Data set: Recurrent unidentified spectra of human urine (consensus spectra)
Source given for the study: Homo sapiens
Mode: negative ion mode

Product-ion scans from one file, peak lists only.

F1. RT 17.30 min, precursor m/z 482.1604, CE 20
212.001:100 213.005:6

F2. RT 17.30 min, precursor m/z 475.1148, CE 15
429.108:100 175.025:3 113.024:3 193.035:2

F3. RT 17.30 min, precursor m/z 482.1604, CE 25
212.001:100 213.005:7 245.012:2 80.964:2

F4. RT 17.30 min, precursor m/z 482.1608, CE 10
212.002:100 213.005:6

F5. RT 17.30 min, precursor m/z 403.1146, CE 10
403.114:100 345.155:2 175.024:1 113.024:1

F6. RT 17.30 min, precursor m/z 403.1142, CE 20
345.155:100 403.114:97 346.159:12 113.024:4 367.139:2

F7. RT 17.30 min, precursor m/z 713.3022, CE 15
345.156:100 713.300:87

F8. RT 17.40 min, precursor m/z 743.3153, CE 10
397.151:100 345.156:40

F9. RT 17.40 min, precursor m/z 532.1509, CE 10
532.149:100 356.117:11 487.066:1

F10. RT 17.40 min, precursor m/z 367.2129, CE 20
367.212:100 113.024:2 197.007:1 154.996:1 271.044:1 288.124:1

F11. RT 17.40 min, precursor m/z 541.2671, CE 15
541.266:100 405.112:3 175.025:2 113.024:1 365.056:1 365.197:1 413.143:1

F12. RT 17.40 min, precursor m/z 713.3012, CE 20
345.155:100 713.300:22 346.159:3

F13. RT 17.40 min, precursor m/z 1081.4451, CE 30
345.154:100 346.158:7 713.299:4 113.022:3 75.007:3

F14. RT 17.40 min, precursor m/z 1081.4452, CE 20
345.154:100 713.299:53 714.302:9 346.157:6

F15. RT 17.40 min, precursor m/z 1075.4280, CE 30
383.101:100 729.264:80 457.101:26 591.160:19 730.267:13 345.154:12 318.997:9 453.055:5 559.133:5 384.104:5

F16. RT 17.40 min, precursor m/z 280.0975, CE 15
280.097:100 246.075:5 234.933:3 174.956:1 75.009:1 271.092:1

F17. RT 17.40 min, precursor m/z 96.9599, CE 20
96.960:100 78.959:4 79.957:1

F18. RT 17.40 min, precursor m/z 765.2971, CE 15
345.156:100 589.263:32 397.151:15 543.170:12 765.295:10 367.138:5 193.035:4 175.025:3 113.024:3

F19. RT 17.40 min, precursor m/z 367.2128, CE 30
367.212:100 154.995:2 113.024:1 197.006:1 85.029:1 191.071:1 288.124:1 72.992:1 331.191:1

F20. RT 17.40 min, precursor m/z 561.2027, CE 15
561.201:100 193.035:2 175.024:2 493.169:1 113.024:1 345.155:1 353.099:1

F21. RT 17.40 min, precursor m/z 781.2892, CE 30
345.155:100 383.102:6 113.024:6 435.052:5 457.103:4 367.138:3 413.143:2 75.008:2

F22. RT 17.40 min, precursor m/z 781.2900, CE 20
345.156:100 413.143:52 435.052:19 713.300:17 457.103:9 383.103:6 367.138:5 397.151:4 113.024:3 175.025:3

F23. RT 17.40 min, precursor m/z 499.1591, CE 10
499.159:100

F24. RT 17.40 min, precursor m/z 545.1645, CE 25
499.158:100 323.126:16 500.162:8 477.176:7 113.024:2

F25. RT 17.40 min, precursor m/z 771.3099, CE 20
425.146:100 403.114:33 345.156:31 113.024:4 175.025:3

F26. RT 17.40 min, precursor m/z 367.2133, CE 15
367.213:100 271.044:3 197.007:2 113.024:1 154.996:1 288.125:1 175.025:1

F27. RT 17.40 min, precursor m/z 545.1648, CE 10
499.159:100 500.162:8 545.164:6 477.176:3

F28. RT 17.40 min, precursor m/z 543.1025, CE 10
497.096:100 429.108:7 543.103:6 475.115:3

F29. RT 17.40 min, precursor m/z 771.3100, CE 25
425.146:100 345.156:53 403.114:40 113.024:17 175.025:8 249.113:6 403.074:5 402.073:3

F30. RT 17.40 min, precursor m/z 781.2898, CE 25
345.156:100 413.143:13 383.103:6 457.103:5 367.138:5 435.052:5 713.301:4 113.024:4 361.151:2 175.025:2

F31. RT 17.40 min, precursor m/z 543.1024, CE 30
429.108:100 383.103:23 113.024:12 174.956:12 451.090:11 345.156:6 175.025:6 321.066:4 85.029:3 258.977:3

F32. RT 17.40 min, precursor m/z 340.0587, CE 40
212.035:100 225.067:77 140.051:44 156.045:38 241.062:29 184.040:26 196.040:24 253.062:23 168.045:19 240.030:16

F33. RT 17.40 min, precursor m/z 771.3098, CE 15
425.146:100 345.156:19 403.114:16

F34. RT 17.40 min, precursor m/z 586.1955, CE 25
294.054:100 269.150:35 198.022:26 212.001:10 295.058:9 96.959:4 270.153:3

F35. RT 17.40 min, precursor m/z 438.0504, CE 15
438.050:100 402.073:21 61.988:1 113.024:1

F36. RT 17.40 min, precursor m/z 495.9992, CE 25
261.007:100 212.001:25 181.050:18 96.959:12 113.023:10 321.207:8 262.010:7 416.042:4 175.024:4 233.983:4

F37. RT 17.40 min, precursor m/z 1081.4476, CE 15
345.156:100 713.300:20

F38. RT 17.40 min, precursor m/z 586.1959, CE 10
586.195:100 294.055:43 269.150:13 212.002:7 295.058:4 269.960:3 96.959:2 454.179:1 270.153:1

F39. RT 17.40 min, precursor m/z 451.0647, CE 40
135.045:100 209.076:90 212.986:21 107.050:13 215.002:7 277.017:7 114.949:6 184.954:5 133.029:5 291.069:5

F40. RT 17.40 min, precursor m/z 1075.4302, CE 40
383.103:100 140.987:23 318.999:17 457.103:14 289.025:14 168.982:12 170.961:8 263.009:8 317.020:6 116.987:5

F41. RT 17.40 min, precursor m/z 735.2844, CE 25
389.120:100 345.156:11 407.083:10 367.139:9 715.277:5 113.024:2

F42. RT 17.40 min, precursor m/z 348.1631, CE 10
348.164:100 281.034:1

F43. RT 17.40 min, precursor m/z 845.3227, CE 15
499.159:100 477.177:85 345.156:9

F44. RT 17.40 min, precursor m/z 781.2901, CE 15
345.156:100 413.143:96 713.300:35 435.052:14 434.115:3 435.127:2

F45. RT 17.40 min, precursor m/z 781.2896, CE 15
345.156:100 413.143:90 435.052:79 713.301:34 457.103:26 397.151:25 383.103:12 383.133:12 435.088:8 175.025:7

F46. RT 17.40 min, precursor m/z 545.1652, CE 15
499.159:100 477.177:5

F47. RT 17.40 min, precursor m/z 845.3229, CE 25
499.159:100 477.177:59 113.024:11 323.127:11 345.156:10 175.025:7 301.145:3

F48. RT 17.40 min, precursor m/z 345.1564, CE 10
278.915:100

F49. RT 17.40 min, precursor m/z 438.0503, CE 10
438.050:100 402.073:4

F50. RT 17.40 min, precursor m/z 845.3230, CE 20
499.159:100 477.177:66 345.156:8 113.024:3 175.025:3

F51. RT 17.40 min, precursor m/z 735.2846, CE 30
389.120:100 407.083:33 345.156:18 367.137:8 715.277:7 113.024:5 218.989:5 545.146:4 559.203:3 389.073:3

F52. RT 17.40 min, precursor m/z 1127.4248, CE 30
383.103:100 457.103:72 605.229:6 113.024:5 345.155:4 455.124:4 729.265:3 318.999:2 559.134:2

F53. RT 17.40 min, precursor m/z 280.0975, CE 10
280.097:100 246.075:2 234.933:2 174.956:1

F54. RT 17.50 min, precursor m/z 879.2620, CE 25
333.065:100 331.086:81 393.087:75 375.076:56 435.097:54 449.077:51 373.097:47 319.086:40 391.107:34 509.098:32

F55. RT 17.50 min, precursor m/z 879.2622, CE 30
333.065:100 331.086:60 315.055:58 375.076:41 373.097:32 383.118:32 449.077:29 319.086:29 244.961:26 305.100:25

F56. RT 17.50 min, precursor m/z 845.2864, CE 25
447.127:100 113.024:4 175.024:2

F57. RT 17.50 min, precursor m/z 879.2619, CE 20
393.086:100 435.097:88 509.098:64 391.107:51 449.076:49 331.086:44 333.065:44 375.076:39 319.086:31 481.134:29

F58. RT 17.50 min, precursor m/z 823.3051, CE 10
425.146:100 397.151:26 403.114:2

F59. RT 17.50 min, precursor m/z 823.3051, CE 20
425.146:100 397.151:15 193.035:13 403.114:10 113.024:10 175.025:9 221.118:2

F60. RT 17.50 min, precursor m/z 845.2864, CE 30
447.127:100 113.024:5 271.095:2

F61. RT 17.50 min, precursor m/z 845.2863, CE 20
447.127:100

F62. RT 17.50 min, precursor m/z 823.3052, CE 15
425.146:100 397.151:26 403.115:9 193.035:5 175.025:4 113.024:3

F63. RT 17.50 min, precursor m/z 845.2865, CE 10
447.127:100 397.150:2

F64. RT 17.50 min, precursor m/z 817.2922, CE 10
397.151:100 817.291:11 641.258:9 175.025:8 595.165:6 193.035:5 113.024:4 437.143:2

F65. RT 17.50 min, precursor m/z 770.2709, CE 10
212.001:100 770.269:5 213.005:5

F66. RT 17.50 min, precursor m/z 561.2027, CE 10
561.201:100 493.169:1

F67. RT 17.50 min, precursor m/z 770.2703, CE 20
212.001:100 213.005:5

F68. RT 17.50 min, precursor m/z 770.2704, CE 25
212.001:100 213.004:5

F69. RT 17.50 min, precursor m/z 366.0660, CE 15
366.065:100 286.109:6 113.024:3 116.050:1 175.025:1

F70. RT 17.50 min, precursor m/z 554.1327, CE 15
554.132:100 508.292:1

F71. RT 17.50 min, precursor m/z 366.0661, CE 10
366.065:100 113.024:2 175.025:1 116.050:1 286.108:1

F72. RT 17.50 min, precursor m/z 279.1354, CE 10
279.135:100 237.124:3

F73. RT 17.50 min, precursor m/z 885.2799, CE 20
465.138:100 397.151:97 193.035:55 419.133:48 289.106:41 175.025:32 113.024:30 465.196:29 487.047:15 215.017:14

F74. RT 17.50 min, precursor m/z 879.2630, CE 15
435.098:100 481.134:74 509.098:65 393.087:54 453.108:49 391.108:33 657.224:25 449.077:21 304.983:19 495.119:18

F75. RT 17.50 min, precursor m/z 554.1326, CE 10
554.131:100 508.292:1

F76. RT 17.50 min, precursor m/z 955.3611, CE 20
477.176:100 113.023:4 478.178:3 175.023:3

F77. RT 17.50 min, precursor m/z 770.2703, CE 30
212.001:100 213.005:5 80.964:3 79.956:2

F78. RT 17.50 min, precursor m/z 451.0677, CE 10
451.066:100 335.059:6 184.954:3 175.025:1 113.024:1 389.070:1 383.132:1 304.914:1

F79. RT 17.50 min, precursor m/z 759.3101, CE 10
361.151:100 397.151:73 193.035:2

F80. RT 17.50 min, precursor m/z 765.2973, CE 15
397.151:100 175.025:18 345.156:16 543.170:11 113.024:11 765.296:8 367.138:4 501.159:3 589.264:3 481.169:2

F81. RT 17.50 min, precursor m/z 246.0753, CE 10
246.075:100 178.051:2 202.088:1 178.949:1

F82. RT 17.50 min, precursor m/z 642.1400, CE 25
212.001:100 213.005:6

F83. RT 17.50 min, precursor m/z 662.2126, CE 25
212.001:100 213.005:5

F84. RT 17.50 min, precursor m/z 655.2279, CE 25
96.959:100 212.001:18 557.259:2

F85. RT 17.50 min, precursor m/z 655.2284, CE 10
96.959:100 655.228:52 212.001:14 557.259:7

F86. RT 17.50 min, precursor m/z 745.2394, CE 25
399.075:100 345.156:16 337.075:9 113.024:4 311.059:3 267.069:2 175.025:2 186.934:2

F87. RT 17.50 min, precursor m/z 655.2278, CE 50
96.959:100 212.001:21 79.956:13 80.964:10 132.044:4 243.054:3 113.023:3 285.065:2 152.916:2 85.028:2

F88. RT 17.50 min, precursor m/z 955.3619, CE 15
477.177:100

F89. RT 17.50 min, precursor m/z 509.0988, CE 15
509.098:100 463.092:17 304.914:9 372.901:2 175.024:2 441.138:1 193.035:1 113.024:1 333.099:1

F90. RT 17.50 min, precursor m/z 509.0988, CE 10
509.098:100 304.914:3 372.902:3 440.889:3 463.094:2 441.137:2

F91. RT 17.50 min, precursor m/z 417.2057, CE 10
417.205:100 175.025:3 113.024:2 350.056:1 349.022:1 193.035:1 376.072:1

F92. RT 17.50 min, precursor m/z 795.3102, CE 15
397.151:100 193.035:15 175.025:12 113.024:8 221.118:3

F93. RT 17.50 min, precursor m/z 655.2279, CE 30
96.959:100 212.001:20 79.956:2

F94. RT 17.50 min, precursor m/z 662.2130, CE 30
212.001:100 213.005:5 80.964:3 79.956:2

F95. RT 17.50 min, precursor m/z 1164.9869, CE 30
202.097:100 290.087:93 299.114:54 87.007:39 430.209:34 227.103:32 142.050:32 166.086:17 83.012:17 412.198:14

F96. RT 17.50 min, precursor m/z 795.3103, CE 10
397.151:100 175.025:3

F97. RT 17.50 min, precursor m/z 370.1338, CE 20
370.133:100 113.024:1

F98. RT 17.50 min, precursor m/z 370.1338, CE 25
370.133:100 220.065:2 113.024:1

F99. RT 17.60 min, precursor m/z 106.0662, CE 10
106.066:100 106.041:9

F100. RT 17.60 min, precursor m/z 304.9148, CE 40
146.961:100 165.053:22 174.956:13 118.966:12 163.038:9 210.053:6 191.069:4 147.043:4 57.034:4 187.074:3

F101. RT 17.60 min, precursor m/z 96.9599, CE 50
79.957:100 96.960:42 78.959:4

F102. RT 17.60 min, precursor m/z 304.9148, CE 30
146.961:100 174.956:99 165.053:67 261.111:24 191.069:19 147.043:12 203.069:11 163.038:6 205.085:5 210.053:4

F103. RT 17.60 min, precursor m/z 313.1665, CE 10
313.166:100 295.155:2 269.866:2 174.956:1 164.927:1 266.853:1

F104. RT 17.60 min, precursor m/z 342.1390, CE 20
342.138:100 252.124:2 213.023:2 113.024:2 114.056:2 213.088:1

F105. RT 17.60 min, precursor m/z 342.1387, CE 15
342.138:100 252.124:2 113.024:2 213.023:1 213.088:1 114.056:1

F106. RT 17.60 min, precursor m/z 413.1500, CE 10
413.149:100 345.155:1 345.054:1

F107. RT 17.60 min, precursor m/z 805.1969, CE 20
413.085:100 193.034:11 175.024:6 113.023:6 391.103:5 414.088:5 171.081:3 237.052:2

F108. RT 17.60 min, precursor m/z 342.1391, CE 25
342.138:100 114.056:2 213.023:2 113.024:2 252.124:1 169.098:1 213.088:1 85.029:1 257.008:1 59.014:1

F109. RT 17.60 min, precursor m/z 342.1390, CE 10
342.138:100 252.124:2 113.024:1 213.023:1

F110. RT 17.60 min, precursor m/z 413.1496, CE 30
413.149:100 395.138:18 345.155:6 396.142:3 243.054:3 344.993:2 113.023:1 209.079:1 187.097:1 346.158:1

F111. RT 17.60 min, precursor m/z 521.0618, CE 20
475.056:100 258.977:15 429.050:9 113.024:8 415.035:8 367.050:8 476.059:8 216.966:6 175.024:5 345.029:5

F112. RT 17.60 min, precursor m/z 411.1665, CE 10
411.166:100 249.113:2 175.024:1 113.023:1 96.959:1 102.956:1

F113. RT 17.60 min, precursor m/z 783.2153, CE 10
391.103:100 193.035:10 392.107:4 175.024:2

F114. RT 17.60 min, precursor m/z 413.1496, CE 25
413.149:100 345.155:6 395.138:4 344.993:2 113.023:1 250.116:1 346.159:1 212.001:1 396.142:1 277.066:1

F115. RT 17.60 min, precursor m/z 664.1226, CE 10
212.002:100 664.121:26 213.005:5

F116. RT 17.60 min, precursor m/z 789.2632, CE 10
397.151:100 391.104:28 193.036:5

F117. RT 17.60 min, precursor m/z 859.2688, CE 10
429.130:100 430.133:14

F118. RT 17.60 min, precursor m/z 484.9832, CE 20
230.996:100 231.999:7 151.039:4
